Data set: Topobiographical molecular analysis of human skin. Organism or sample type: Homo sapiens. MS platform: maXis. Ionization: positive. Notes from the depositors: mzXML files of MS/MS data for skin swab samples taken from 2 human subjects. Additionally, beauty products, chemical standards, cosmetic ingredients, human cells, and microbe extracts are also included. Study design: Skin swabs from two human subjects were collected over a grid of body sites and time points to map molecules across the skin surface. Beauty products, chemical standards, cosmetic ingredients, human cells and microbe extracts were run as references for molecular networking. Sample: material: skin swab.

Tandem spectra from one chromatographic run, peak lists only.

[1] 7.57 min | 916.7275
Strong (above 33% of base peak) | 309.2793
Medium (8-33%) | 310.2833; 789.9872; 899.6187
Weak (below 8%) | 175.9912; 433.9425; 453.9546; 565.9658; 677.9821; 900.6446

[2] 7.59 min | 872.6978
Strong (above 33% of base peak) | 309.2793
Medium (8-33%) | 310.2812; 311.2818; 856.6046
Weak (below 8%) | 176.8680; 251.1786; 260.9292; 335.2945; 559.2783; 855.5961

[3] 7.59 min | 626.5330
Strong (above 33% of base peak) | 283.2632; 609.4563
Medium (8-33%) | 284.2688; 545.4023; 610.4516
Weak (below 8%) | 142.0786; 285.2693; 295.1866; 537.4061; 623.4301

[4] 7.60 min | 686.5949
Strong (above 33% of base peak) | 133.0842; 177.1103; 337.1037; 625.4879; 669.5205; 670.5197; 681.4901; 684.5306
Medium (8-33%) | 297.8158; 634.4503

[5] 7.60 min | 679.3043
Strong (above 33% of base peak) | 337.1040; 365.1355
Medium (8-33%) | 338.1090; 366.1394
Weak (below 8%) | 367.1396; 675.4570

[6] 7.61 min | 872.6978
Strong (above 33% of base peak) | 309.2795
Medium (8-33%) | 310.2820; 855.5983; 856.6063
Weak (below 8%) | 121.0994; 123.1184; 149.1323; 177.1130; 311.2839; 441.3676

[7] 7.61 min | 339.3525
Strong (above 33% of base peak) | 337.1054
Medium (8-33%) | 153.1273; 303.3051
Weak (below 8%) | 121.1052; 149.1323; 163.0760; 177.1600; 181.1632; 251.2440; 321.3099

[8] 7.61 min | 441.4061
Strong (above 33% of base peak) | 235.1712; 405.3518; 423.3622
Medium (8-33%) | 109.1003; 135.1188; 179.1424; 191.1832; 213.1641; 231.2105; 245.2323

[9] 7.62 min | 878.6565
Strong (above 33% of base peak) | 310.2803; 365.1414; 874.6417; 875.6379; 876.6331
Medium (8-33%) | 179.1227; 309.2758; 311.2902; 596.3446; 858.6394

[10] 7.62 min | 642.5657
Strong (above 33% of base peak) | 625.4833
Medium (8-33%) | 105.0697; 177.1123; 343.3279; 416.2640; 525.3257; 527.4001; 561.3644; 626.4994; 636.9562

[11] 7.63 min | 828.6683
Strong (above 33% of base peak) | 309.2796
Medium (8-33%) | 310.2816; 811.5811
Weak (below 8%) | 133.0869; 173.1544; 231.1950; 311.2902; 812.5817

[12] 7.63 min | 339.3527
Strong (above 33% of base peak) | 337.1043
Weak (below 8%) | 163.0748; 257.2461; 258.2458; 303.3086; 331.2169

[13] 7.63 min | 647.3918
Strong (above 33% of base peak) | 142.9392; 337.1030; 527.3925; 528.3992
Medium (8-33%) | 239.0849; 378.2756; 529.3956; 543.3862; 567.3790; 645.4752

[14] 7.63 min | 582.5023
Strong (above 33% of base peak) | 283.2629; 565.4365
Medium (8-33%) | 149.0804; 177.1167; 283.0508; 284.2639; 299.2964; 415.3434; 501.3773; 566.4464

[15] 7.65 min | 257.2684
Strong (above 33% of base peak) | 103.0765; 109.1007; 117.0905; 121.1007; 145.1238; 149.1329; 159.1396; 163.0755; 187.1660; 219.2070

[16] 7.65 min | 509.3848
Strong (above 33% of base peak) | 209.1509; 239.2405; 257.2463; 275.2593; 283.1764; 284.1740; 493.4089; 506.3552; 507.3609
Medium (8-33%) | 219.2178

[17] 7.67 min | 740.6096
Strong (above 33% of base peak) | 309.2784
Medium (8-33%) | 310.2813; 723.5248; 724.5281
Weak (below 8%) | 133.0865; 177.1117; 311.2798; 737.3997; 738.4045

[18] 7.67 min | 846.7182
Strong (above 33% of base peak) | 115.1132; 173.1537; 231.1950; 289.2339; 829.6175
Medium (8-33%) | 175.1341; 209.1612; 331.2119; 347.2738; 830.6121

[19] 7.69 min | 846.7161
Strong (above 33% of base peak) | 173.1557; 231.1980; 289.2307; 291.2032; 505.3199; 505.3571; 509.3433; 765.5365; 766.5329; 843.5836

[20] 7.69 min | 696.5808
Strong (above 33% of base peak) | 309.2797
Medium (8-33%) | 310.2819; 679.4960; 680.5005
Weak (below 8%) | 123.1182; 311.2824; 337.1056; 381.1134; 441.3629; 681.4973

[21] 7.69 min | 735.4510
Strong (above 33% of base peak) | 133.0918; 239.0827; 307.8382; 309.2736; 469.2054; 615.4460; 616.4531; 633.4479; 634.4522; 635.4645

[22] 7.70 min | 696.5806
Strong (above 33% of base peak) | 309.2798
Medium (8-33%) | 310.2837; 679.4990; 680.5009
Weak (below 8%) | 95.0858; 109.0995; 133.0883; 177.1125; 337.1011; 381.1107

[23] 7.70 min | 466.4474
Strong (above 33% of base peak) | 239.1495; 449.3842; 450.3867
Medium (8-33%) | 133.0859; 177.1109; 451.3885
Weak (below 8%) | 127.1480; 221.1387; 299.2958; 405.3615

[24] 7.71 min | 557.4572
Strong (above 33% of base peak) | 133.0868; 223.0653; 299.0590; 372.0974; 539.4025; 548.8962; 549.4025; 551.3800
Medium (8-33%) | 199.1187; 313.2701

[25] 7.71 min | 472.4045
Strong (above 33% of base peak) | 325.2510; 425.3441; 453.3377; 454.3433
Medium (8-33%) | 109.1030; 217.1995; 245.2303; 426.3485; 457.3378; 470.3709

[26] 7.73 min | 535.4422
Strong (above 33% of base peak) | 526.8848; 527.3936
Medium (8-33%) | 221.1346; 394.2210; 406.2487; 491.3157; 527.8826; 529.3640; 529.8636; 533.3865

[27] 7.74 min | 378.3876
Strong (above 33% of base peak) | 133.0840; 151.0972; 361.3323
Medium (8-33%) | 134.0893; 152.0969; 189.0030; 299.2951; 354.1973; 357.1931; 362.3347

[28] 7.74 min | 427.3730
Strong (above 33% of base peak) | 113.0611; 173.1358; 203.1395; 248.2410; 357.1301; 393.3437; 411.3486; 425.2958; 425.3286; 425.3732

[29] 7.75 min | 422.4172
Strong (above 33% of base peak) | 195.1221; 405.3553
Medium (8-33%) | 133.0883; 165.0929; 177.1146; 255.1740; 340.2908; 341.1867; 406.3636; 407.3551

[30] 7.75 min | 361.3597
Strong (above 33% of base peak) | 163.0756
Medium (8-33%) | 105.0331; 164.0788
Weak (below 8%) | 106.0372

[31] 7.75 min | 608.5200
Strong (above 33% of base peak) | 309.2798; 591.4396
Medium (8-33%) | 310.2831; 311.2885; 313.1706; 327.2299; 592.4458; 605.3892; 606.4037
Weak (below 8%) | 605.4048

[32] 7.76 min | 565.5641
Strong (above 33% of base peak) | 265.2537; 283.2639; 309.2787
Medium (8-33%) | 247.2435; 266.2559; 284.2673; 310.2812; 529.4995; 530.5026; 547.5079

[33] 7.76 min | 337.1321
Strong (above 33% of base peak) | 107.0704; 140.9929; 153.0930; 213.0449; 225.0435; 269.1052; 295.1762; 317.3007; 321.2125; 335.2115

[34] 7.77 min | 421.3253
Strong (above 33% of base peak) | 339.2908
Medium (8-33%) | 171.1399; 193.1602; 223.1546; 253.1929; 340.2903; 365.3254; 383.3293; 384.3368; 405.3655

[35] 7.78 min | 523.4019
Strong (above 33% of base peak) | 309.2781; 310.2825; 521.3427
Medium (8-33%) | 209.0820; 257.2520; 337.2459; 366.3451; 504.3974; 520.3681; 521.2232

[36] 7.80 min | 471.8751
Strong (above 33% of base peak) | 460.8488; 461.3441; 463.3273; 463.8287; 469.3624; 470.3634
Medium (8-33%) | 133.0874; 351.2004; 464.3290; 469.8635

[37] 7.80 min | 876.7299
Strong (above 33% of base peak) | 133.0839; 221.1443; 265.1013; 309.1848; 313.3088; 357.3441; 362.2012; 604.8559; 859.6313; 860.6403

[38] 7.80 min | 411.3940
Strong (above 33% of base peak) | 105.0700; 145.1041; 185.1286; 396.4158
Medium (8-33%) | 107.0875; 121.0708; 201.1634; 225.1299; 243.2293; 288.6879

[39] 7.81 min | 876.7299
Strong (above 33% of base peak) | 117.0889; 133.0859; 177.1110; 265.1685; 357.3320; 859.6345; 860.6389; 861.6431
Medium (8-33%) | 221.1357; 485.2971

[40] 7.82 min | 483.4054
Strong (above 33% of base peak) | 112.0851; 133.0828; 141.1136; 149.0973; 227.1295; 239.1521; 239.2367; 435.3893; 467.3638; 481.3568

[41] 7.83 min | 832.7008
Strong (above 33% of base peak) | 523.3641; 815.6078
Medium (8-33%) | 133.0861; 175.0949; 177.1103; 221.1380; 441.2754; 521.3450; 816.6127; 817.6033

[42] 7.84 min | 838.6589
Strong (above 33% of base peak) | 337.1051; 523.3634; 524.3632; 525.3586; 834.6409; 835.6447
Medium (8-33%) | 365.1353; 366.1436; 521.3421; 817.6103

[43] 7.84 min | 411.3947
Strong (above 33% of base peak) | 95.0910; 105.0665; 107.0509; 109.0614; 162.9946; 175.1482; 238.2537; 386.2130; 394.3318; 396.4116

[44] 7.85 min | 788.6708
Strong (above 33% of base peak) | 133.0874; 771.5823; 772.5904
Medium (8-33%) | 117.0925; 177.1128; 221.1371; 265.1646; 313.3103; 547.3328; 773.5792

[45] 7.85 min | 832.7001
Strong (above 33% of base peak) | 173.1541; 177.1102; 337.1012; 365.1375; 483.3733; 521.3046; 523.3614; 815.6077; 816.6014; 827.5298

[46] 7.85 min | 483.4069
Strong (above 33% of base peak) | 123.0852; 141.1133; 161.0888; 171.1021; 227.1275; 239.2368; 405.3593; 463.3948; 480.3857; 481.3664

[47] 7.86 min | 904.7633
Strong (above 33% of base peak) | 173.1584; 175.1586; 189.1469; 231.1963; 233.1646; 495.3661; 496.3575; 887.6642; 888.6778; 902.6498

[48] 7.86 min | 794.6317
Strong (above 33% of base peak) | 337.1043; 790.6168; 791.6215
Medium (8-33%) | 127.0786; 134.0855; 213.1755; 365.1347; 455.2689; 466.3805; 792.6288

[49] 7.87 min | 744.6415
Strong (above 33% of base peak) | 727.5568; 728.5647
Medium (8-33%) | 117.0913; 133.0866; 173.1554; 177.1126; 221.1384; 265.1636; 313.3099; 503.3006

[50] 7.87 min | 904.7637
Strong (above 33% of base peak) | 173.1536; 231.1937; 289.2404; 291.2200; 350.2538; 495.3555; 565.3730; 887.6614; 888.6697; 901.5538

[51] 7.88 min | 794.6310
Strong (above 33% of base peak) | 159.1366; 175.1376; 252.1657; 269.2448; 305.1790; 365.1489; 790.6246; 791.6219; 792.5701; 792.6137

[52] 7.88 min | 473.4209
Strong (above 33% of base peak) | 217.1436; 313.2746; 455.3726
Medium (8-33%) | 239.2360; 314.2782; 456.3732
Weak (below 8%) | 126.1010; 276.2648; 337.1071; 400.2875

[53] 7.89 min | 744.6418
Strong (above 33% of base peak) | 133.0860; 727.5552; 728.5601
Medium (8-33%) | 177.1122; 221.1364; 265.1648; 309.1901; 357.3348; 503.3078; 729.5604

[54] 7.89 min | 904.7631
Strong (above 33% of base peak) | 173.1526; 231.1967; 887.6625
Medium (8-33%) | 115.1107; 117.0927; 174.1563; 289.1712; 347.2754; 503.3362; 888.6729

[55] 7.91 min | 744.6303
Strong (above 33% of base peak) | 115.1100; 265.1619; 353.0873; 407.3230; 503.3101; 558.3416; 665.9298; 727.5524; 741.5316; 742.5202

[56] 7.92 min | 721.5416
Strong (above 33% of base peak) | 113.0780; 170.1144; 190.1709; 366.1357; 411.3657; 489.2296; 596.2662; 719.5172; 719.5875; 719.7703

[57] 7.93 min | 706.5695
Strong (above 33% of base peak) | 365.1362
Medium (8-33%) | 366.1400
Weak (below 8%) | 337.1092; 367.1427; 622.3309

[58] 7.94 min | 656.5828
Strong (above 33% of base peak) | 639.5046; 640.5096
Medium (8-33%) | 133.0861; 177.1124; 221.1376; 265.1663; 313.3091; 357.3356; 415.2546; 641.5063

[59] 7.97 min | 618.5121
Strong (above 33% of base peak) | 124.0820; 133.0873; 180.9953; 252.1877; 371.2168; 582.4498; 598.4868; 602.6430; 615.4462; 615.5160

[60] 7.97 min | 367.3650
Strong (above 33% of base peak) | 365.1360
Weak (below 8%) | 105.0706; 109.1023; 133.1008; 145.1024; 147.1163; 159.1199; 241.1976; 247.2413
